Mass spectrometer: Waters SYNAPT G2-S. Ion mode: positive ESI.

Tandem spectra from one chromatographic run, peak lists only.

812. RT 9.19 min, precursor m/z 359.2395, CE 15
# >50%
359.243 359.235
# 10-50%
352.920 344.225 288.129 275.110 268.297 263.153 241.183 228.231 224.041 209.134 172.088 158.060 141.927 119.085

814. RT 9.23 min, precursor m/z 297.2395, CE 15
# >50%
297.240
# 10-50%
295.050 279.815 278.718 255.878 244.746 235.988 228.136 215.906 204.137 191.800 187.840 184.849 181.045 179.909 175.112 174.209 174.103 173.867 164.024 153.974 152.020 147.069 118.963 118.080 110.865 109.135 105.852

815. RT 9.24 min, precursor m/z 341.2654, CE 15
# >50%
341.267
# <10%
316.788 312.171 309.244 303.915 294.853 285.090 283.080 202.111 198.874 179.085 165.804 163.831 162.998 152.024 132.100 108.067

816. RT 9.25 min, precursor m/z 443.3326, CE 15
# >50%
443.334
# <10%
428.767 425.289 415.345 407.262 401.207 386.765 342.838 341.829 328.830 325.306 321.011 317.935 309.081 308.885 301.883 288.326 267.216 263.221 250.284 232.970 191.975 158.960 142.984 142.940 142.152 106.952 104.993

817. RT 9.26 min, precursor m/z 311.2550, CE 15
# >50%
311.254
# 10-50%
289.900 286.189 267.100 216.928 213.167 199.120 189.116 186.015 155.993 145.104 145.086 140.977

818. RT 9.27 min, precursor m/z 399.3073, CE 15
# >50%
399.308
# 10-50%
283.263
# <10%
384.907 373.941 367.341 357.157 357.013 342.276 317.173 301.933 271.114 259.135 250.161 244.821 235.233 185.132 168.892 164.925

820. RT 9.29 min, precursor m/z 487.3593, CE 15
# >50%
487.359
# <10%
481.933 477.548 457.038 454.167 436.519 415.262 412.073 405.103 392.387 384.196 383.250 371.212 367.695 286.088 283.169 256.231 236.035 220.112 194.770 180.908 155.030 136.987 130.880 129.068 128.051 111.969 106.949

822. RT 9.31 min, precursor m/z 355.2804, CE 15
# >50%
355.282
# 10-50%
184.890
# <10%
346.666 314.146 313.211 296.298 276.159 249.221 238.266 222.912 167.888 166.868 164.874 137.080 113.973 105.071

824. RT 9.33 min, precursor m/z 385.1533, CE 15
# >50%
302.763 281.351 231.067 218.015 212.007 184.887 153.980

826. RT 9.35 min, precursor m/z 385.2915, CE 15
# >50%
385.292
# 10-50%
269.771 152.071
# <10%
366.040 347.741 337.296 308.123 305.176 302.110 295.014 294.276 290.082 286.028 253.251 252.260 249.104 245.111 222.010 220.861 215.124 199.019 184.890 173.102 159.119 158.180 145.863 106.115 102.920

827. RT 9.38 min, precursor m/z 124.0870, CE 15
# >50%
124.087
# 10-50%
123.092

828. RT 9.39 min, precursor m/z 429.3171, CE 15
# >50%
429.317
# 10-50%
311.292 301.135
# <10%
372.724 372.068 356.282 351.167 317.125 313.770 312.303 312.295 311.281 309.275 302.143 301.081 276.173 264.183 254.926 200.864 196.039 191.111 182.884 173.095 165.071 162.126 145.104 133.087

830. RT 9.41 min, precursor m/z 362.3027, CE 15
# >50%
348.292 261.207 232.191 224.131 202.046 175.089 121.087 120.081 108.046
# 10-50%
246.118

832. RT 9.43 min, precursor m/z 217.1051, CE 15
# >50%
200.881 191.929 163.173 143.076 133.929 131.822 129.839 128.032 121.870 118.062 111.997 109.910
# 10-50%
204.940 194.857 194.153 177.933 172.938 169.109 164.168 162.105 154.169 151.032 146.061 140.948 131.960 119.149 118.959 114.989

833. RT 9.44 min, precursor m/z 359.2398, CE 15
# >50%
359.239
# <10%
348.989 345.186 343.270 343.034 337.286 335.415 328.256 314.915 314.201 308.067 303.056 262.248 254.194 252.111 244.123 188.910 187.095 184.887 179.087 177.066 168.982 143.880 143.127 119.084 105.032

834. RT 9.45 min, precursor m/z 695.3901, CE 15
# >50%
695.390 637.313 637.299 581.240 525.179
# 10-50%
681.592 659.292 639.312 638.315 631.961 598.304 582.252 581.227 527.023 484.871 477.310 432.776 423.830 416.724 393.088 391.105 378.874 337.022 334.984 311.288 300.821 295.733 218.921

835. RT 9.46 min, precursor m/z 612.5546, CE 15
# >50%
283.263
# 10-50%
612.548 593.605 580.266 552.825 544.440 530.527 496.921 477.749 472.171 471.231 439.097 437.216 359.160 357.169 357.065 338.837 284.272 284.263 282.055 268.993 266.020 255.233 225.941 185.028 136.964 136.049 133.085

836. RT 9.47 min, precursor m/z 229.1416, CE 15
# >50%
229.139 203.158 189.110 186.128 177.066 175.100 147.096 136.092
# 10-50%
188.148 188.067 175.109 174.128 159.087 157.091 148.087 118.076 118.065 110.059

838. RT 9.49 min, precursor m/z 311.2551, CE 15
# >50%
311.254
# <10%
306.919 305.815 296.298 269.950 259.951 255.118 255.094 248.136 247.146 218.959 209.210 208.255 198.973 193.110 192.794 184.891 184.124 174.063 155.104 148.848 119.004 116.957 114.074 113.104 113.016 108.110 105.952

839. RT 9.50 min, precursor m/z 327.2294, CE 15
# >50%
289.355 268.258 239.117 237.195 230.222 202.885 187.123 178.099 173.108 133.060 130.948 130.026 123.886
# 10-50%
310.242 273.158 270.876 268.145 256.210 228.777 136.063 102.094

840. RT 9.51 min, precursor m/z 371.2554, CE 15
# >50%
269.269 225.141 196.035 133.104
# 10-50%
371.256 356.724 329.197 328.076 317.201 313.199 310.306 309.840 306.924 282.260 275.040 270.076 255.227 222.008 216.092 201.080 197.038 196.202 196.042 187.110 184.076 153.077 143.064 133.084

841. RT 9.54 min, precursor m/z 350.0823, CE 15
# >50%
350.081 311.257 291.810 289.093 262.027 245.091 236.972 231.168 231.128 230.139 216.832 200.863 195.122 119.085
# 10-50%
311.250 311.131 286.908 274.757 212.916

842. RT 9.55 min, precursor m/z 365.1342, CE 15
# >50%
365.131 285.298 235.109 191.028
# 10-50%
350.188 325.277 307.178 301.193 252.086 240.012 228.064 225.152 155.166 110.085

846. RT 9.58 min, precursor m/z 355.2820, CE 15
# >50%
355.281
# 10-50%
340.353 325.236 314.187 300.152 297.135 270.735 246.760 226.247 213.273 193.138 169.059 117.038 112.041 105.070

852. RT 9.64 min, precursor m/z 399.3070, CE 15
# >50%
399.308 283.262
# 10-50%
385.242 300.077 257.954 151.112 128.955 124.988 114.841
# <10%
388.699 355.240 316.173 311.292 283.147 282.882 262.862 258.194 247.242 217.102 210.133 205.178 194.964 186.912 110.071

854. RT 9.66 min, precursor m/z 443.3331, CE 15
# >50%
443.336
# 10-50%
421.250 414.472 412.199 387.361 316.765 303.056 279.201 268.101 268.078 267.093 245.058 242.162 236.075 223.964 216.836 212.935 207.988 203.100 190.887 186.131 184.891 164.921 132.989 118.996 107.085

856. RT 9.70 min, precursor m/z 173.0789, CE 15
# >50%
158.859 157.077 152.086 151.133 144.079 135.854 134.832 134.073 122.087 122.071 121.986 121.942 108.069
# 10-50%
170.155 166.804 160.082 145.091 142.827 141.091 136.022 127.971 119.127 118.064 117.096 109.081 104.061 102.964 102.898

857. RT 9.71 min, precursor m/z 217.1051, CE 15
# >50%
217.107 213.966 193.809 177.129 143.061 134.098 109.011 104.069
# 10-50%
189.072 186.040 136.915 121.876 115.055

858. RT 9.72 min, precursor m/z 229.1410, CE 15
# >50%
148.086
# 10-50%
229.142 197.109 186.115 178.127 174.127 167.074 162.108 160.084 159.107 157.056 154.067 143.077 143.071 142.090 132.066 120.079 118.064 117.874

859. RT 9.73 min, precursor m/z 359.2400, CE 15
# >50%
359.240
# 10-50%
288.140
# <10%
357.680 344.143 322.203 320.207 294.932 278.126 254.285 250.898 224.037 224.029 199.134 131.041

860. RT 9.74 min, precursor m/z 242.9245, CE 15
# >50%
227.003 203.997 186.092 185.113 172.100 148.115 132.078 130.986 124.088
# 10-50%
227.154 201.125 198.093 186.107 184.893 163.832 158.096 132.106 129.065 112.866

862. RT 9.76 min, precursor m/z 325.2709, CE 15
# >50%
325.268
# 10-50%
317.041 292.995 286.995 286.094 273.699 269.179 266.278 266.190 248.758 248.033 200.862 190.129 190.098 189.883 178.161 177.904 176.863 175.151 171.015 170.078 169.903 160.159 154.973 143.183 134.094 132.988 105.022

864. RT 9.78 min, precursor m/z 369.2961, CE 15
# >50%
369.297
# 10-50%
356.117 327.282 293.207 269.001 253.108 242.093 221.004 197.038 165.013 158.938 150.075 148.087 136.021
# <10%
336.675 330.248 310.114 307.379 303.057 263.090 262.070 259.229 244.888 235.216 212.127 197.136 196.034 179.084

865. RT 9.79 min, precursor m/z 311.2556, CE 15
# >50%
311.257 298.164 281.156 208.924 199.110 196.083 147.067
# 10-50%
295.037 254.133 253.144 224.155 208.088 184.984 183.149 178.079 172.993 165.117

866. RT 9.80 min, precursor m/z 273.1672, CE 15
# >50%
273.167 181.086 130.075
# 10-50%
254.244 217.151 217.104 202.153 201.143 191.101 180.080 167.084 166.078 162.133 150.075 149.131 142.075 132.083 130.064 118.044

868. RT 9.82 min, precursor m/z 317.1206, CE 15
# >50%
317.122 309.813 303.147 279.115 271.112 249.871 240.292 222.210 219.985 219.101 218.746 216.964 173.084 170.935 127.166 109.080
# 10-50%
293.728 289.314 282.312 281.072 280.727 213.266 204.811 192.118 180.185 160.126 158.940 111.846

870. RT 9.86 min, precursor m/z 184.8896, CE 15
# >50%
157.086 144.101 143.070 139.968 101.927

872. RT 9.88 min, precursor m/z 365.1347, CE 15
# >50%
273.737 237.990 223.144 198.996 146.095 128.059
# 10-50%
311.280 304.151 210.936

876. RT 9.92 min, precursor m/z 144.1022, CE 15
# >50%
144.104
# 10-50%
132.083 127.053 105.952 103.953 102.053

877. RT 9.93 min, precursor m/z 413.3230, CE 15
# >50%
413.320
# <10%
393.834 393.383 373.109 371.237 369.124 347.167 344.097 318.051 313.683 296.924 295.262 291.251 267.087 264.086 240.217 223.146 182.895 159.039 145.008 115.057 114.092 105.068

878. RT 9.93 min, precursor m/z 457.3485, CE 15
# >50%
457.352
# 10-50%
376.123 184.893
# <10%
402.799 390.040 385.238 376.986 366.316 362.685 355.375 340.871 337.092 329.191 323.144 322.949 320.181 311.130 304.203 279.125 254.905 252.878 252.870 242.769 207.997 186.908 154.081

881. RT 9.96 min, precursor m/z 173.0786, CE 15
# >50%
161.097 158.095 144.081 132.081
# 10-50%
160.086 135.091 103.022

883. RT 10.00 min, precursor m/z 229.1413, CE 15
# >50%
214.043 213.116 212.243 201.043 185.105 174.129 174.104 171.106 170.098 164.928 149.082 148.091 148.086 146.180 145.075 133.087 110.059 104.049
# 10-50%
159.096 159.089 107.085

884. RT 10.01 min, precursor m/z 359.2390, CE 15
# >50%
359.239
# <10%
355.048 343.133 341.138 340.353 339.326 329.013 327.232 324.986 316.227 315.144 313.198 305.158 295.046 277.011 274.123 243.113 229.143 207.022 201.140 187.110 168.054 162.106

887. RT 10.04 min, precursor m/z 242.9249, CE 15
# >50%
215.131 203.861 202.133 191.910 182.780 182.074 150.972 121.053 120.031 107.061
# 10-50%
215.116 214.098 202.920 196.955 187.085 168.082 161.091 156.053 132.102 130.064 128.062 119.087

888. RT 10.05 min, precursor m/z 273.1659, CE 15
# >50%
273.170 165.068
# 10-50%
271.137 256.143 255.176 245.804 217.159 215.108 214.071 197.084 196.110 191.116 176.140 174.078 156.081 153.063 151.115 122.927 105.921

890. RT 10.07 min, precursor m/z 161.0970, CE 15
# >50%
161.100 134.095 123.082 118.064 107.062 102.093
# 10-50%
150.023 146.074 145.080 121.086 109.077 103.040

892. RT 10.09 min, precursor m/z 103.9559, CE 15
# >50%
101.491 100.203 100.003

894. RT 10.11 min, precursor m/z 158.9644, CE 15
# >50%
156.081 146.082 146.069 142.066 119.060 115.054

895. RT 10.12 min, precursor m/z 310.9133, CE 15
# >50%
295.852 256.163 255.159 252.177 251.120 245.116 219.061 176.117 176.041 175.034 155.061 147.069 144.071
# 10-50%
284.113 226.134 193.050 166.056 140.018 109.075

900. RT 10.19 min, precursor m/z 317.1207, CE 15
# >50%
287.978 229.083 201.075 188.116 184.985 145.011 134.097
# 10-50%
315.090 308.330 280.823 277.013 250.879 245.914 176.108 169.078 154.967 144.080
